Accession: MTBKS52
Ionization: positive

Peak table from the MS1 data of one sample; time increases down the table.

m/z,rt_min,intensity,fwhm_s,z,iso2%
610.613,14.77,2.0e1,4,-,-
137.964,14.77,1.2e1,5,-,-
103.954,14.77,1.0e1,7,-,-
492.458,14.78,3.0e1,4,-,-
549.508,14.78,1.8e1,7,-,-
525.513,14.78,1.1e1,5,-,-
574.518,14.79,2.8e1,4,-,-
519.472,14.79,1.7e1,7,-,-
674.675,14.79,1.4e1,6,-,-
668.595,14.79,1.0e1,5,-,-
552.535,14.80,3.5e1,12,-,-
620.600,14.80,3.1e1,5,-,-
572.498,14.80,2.0e1,5,-,-
664.664,14.80,1.8e1,4,-,-
141.979,14.81,4.4e1,7,-,-
223.984,14.81,3.8e1,6,-,-
101.071,14.81,3.4e1,5,-,-
622.618,14.81,2.9e1,7,-,-
602.549,14.81,1.8e1,4,-,-
532.477,14.82,3.5e1,9,-,-
157.082,14.82,3.1e1,9,-,-
245.877,14.82,2.9e1,4,-,-
630.592,14.82,2.0e1,5,-,-
637.646,14.82,1.4e1,3,-,-
663.655,14.82,1.2e1,7,-,-
455.441,14.82,9.1e0,4,-,-
447.248,14.82,6.3e1,9,-,-
510.497,14.82,4.7e1,11,-,-
482.463,14.82,3.4e1,3,-,-
594.594,14.82,3.4e1,6,1,-
646.620,14.82,3.1e1,14,-,-
778.510,14.82,1.5e1,4,-,-
101.009,14.82,1.3e1,4,-,-
270.095,14.83,2.0e1,3,-,-
521.476,14.83,1.8e1,6,-,-
873.504,14.83,1.4e1,4,-,-
704.680,14.83,1.1e1,3,-,-
465.253,14.84,6.9e1,11,-,-
538.525,14.84,4.8e1,18,-,-
494.464,14.84,4.3e1,9,-,-
